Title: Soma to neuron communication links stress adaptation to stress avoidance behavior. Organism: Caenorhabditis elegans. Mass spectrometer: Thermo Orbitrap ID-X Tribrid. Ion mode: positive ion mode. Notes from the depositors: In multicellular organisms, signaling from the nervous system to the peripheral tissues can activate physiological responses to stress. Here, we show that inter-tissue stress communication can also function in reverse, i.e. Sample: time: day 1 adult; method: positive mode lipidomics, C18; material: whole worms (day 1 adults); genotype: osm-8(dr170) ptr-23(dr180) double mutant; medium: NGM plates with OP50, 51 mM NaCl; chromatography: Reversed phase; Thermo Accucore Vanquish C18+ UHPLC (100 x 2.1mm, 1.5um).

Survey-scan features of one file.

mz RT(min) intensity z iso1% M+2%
1018.582 3.26 2.7e5 - - -
744.444 3.26 2.4e5 - - -
443.334 3.26 1.9e5 - - -
522.379 3.26 1.9e5 - - -
575.345 3.26 1.9e5 - - -
444.259 3.26 1.6e5 - - -
901.419 3.26 1.5e5 - - -
283.263 3.26 1.4e5 - - -
1057.791 3.28 1.3e6 1 62 -
1050.747 3.28 9.6e5 1 69 -
594.377 3.28 5.0e5 - - -
512.416 3.28 3.4e5 - - -
580.408 3.28 2.4e5 - - -
567.354 3.28 2.4e5 - - -
587.452 3.31 6.5e5 1 23 -
529.373 3.31 5.5e5 - - -
529.420 3.31 5.5e5 - - -
758.460 3.31 5.3e5 1 37 -
734.460 3.31 3.3e5 1 36 -
696.424 3.31 2.8e5 - - -
550.375 3.31 2.7e5 - - -
527.387 3.31 2.2e5 - - -
919.537 3.31 1.9e5 - - -
529.433 3.31 1.8e5 - - -
438.358 3.31 1.4e5 - - -
648.387 3.33 6.2e5 1 33 -
510.355 3.33 5.8e5 - - -
659.412 3.33 3.1e5 - - -
770.460 3.33 2.6e5 - - -
652.418 3.33 2.0e5 - - -
651.407 3.33 1.4e5 - - -
786.504 3.36 8.8e5 1 54 33
624.387 3.36 8.8e5 1 33 -
414.358 3.36 7.6e5 1 30 -
708.445 3.36 6.6e5 1 37 -
632.392 3.36 6.4e5 - - -
394.353 3.36 5.2e5 - - -
468.389 3.36 4.5e5 - - -
283.154 3.36 2.7e5 - - -
748.438 3.36 1.5e5 - - -
918.534 3.39 3.4e5 - - -
377.326 3.39 3.3e5 - - -
350.326 3.39 3.1e5 - - -
286.274 3.39 2.2e5 - - -
463.131 3.39 1.6e5 - - -
362.254 3.39 1.5e5 - - -
688.418 3.41 3.7e5 - - -
424.363 3.41 3.6e5 - - -
446.311 3.41 1.4e5 - - -
771.463 3.41 1.4e5 - - -
702.434 3.44 8.1e5 1 38 -
393.336 3.44 3.3e5 1 37 -
486.346 3.44 3.2e5 - - -
642.375 3.44 3.0e5 - - -
502.290 3.44 3.0e5 - - -
714.434 3.44 2.9e5 - - -
378.358 3.44 1.7e5 - - -
916.518 3.44 1.7e5 - - -
395.316 3.44 1.6e5 - - -
658.408 3.46 8.8e5 - - -
678.434 3.46 6.9e5 1 38 -
333.300 3.46 5.2e5 - - -
367.284 3.46 3.0e5 - - -
289.274 3.46 3.0e5 - - -
718.466 3.46 3.0e5 - - -
322.186 3.46 2.6e5 - - -
363.310 3.46 2.5e5 - - -
323.294 3.46 2.2e5 - - -
816.481 3.46 2.0e5 - - -
870.513 3.46 1.9e5 - - -
617.356 3.49 1.6e6 1 33 25
462.379 3.49 1.3e6 1 26 -
506.324 3.49 9.9e5 - - -
434.348 3.49 7.6e5 - - -
425.775 3.49 4.7e5 - - -
265.253 3.49 2.8e5 - - -
620.357 3.49 2.7e5 - - -
739.972 3.49 2.6e5 2 87 -
908.527 3.49 2.5e5 - - -
475.374 3.49 2.4e5 - - -
616.360 3.49 2.4e5 - - -
410.363 3.49 2.2e5 - - -
563.346 3.49 2.2e5 - - -
881.560 3.49 2.2e5 - - -
379.321 3.49 1.9e5 - - -
460.363 3.49 1.7e5 - - -
634.372 3.49 1.6e5 - - -
858.512 3.49 1.6e5 - - -
548.371 3.51 1.1e6 1 30 -
716.450 3.51 9.8e5 1 56 -
324.290 3.51 5.4e5 - - -
710.439 3.51 5.1e5 1 60 -
337.274 3.51 3.4e5 - - -
655.900 3.51 3.3e5 - - -
662.908 3.51 2.8e5 - - -
746.980 3.51 2.8e5 2 85 -
650.441 3.51 2.8e5 - - -
926.538 3.51 2.7e5 - - -
319.284 3.51 2.4e5 - - -
335.294 3.51 2.3e5 - - -
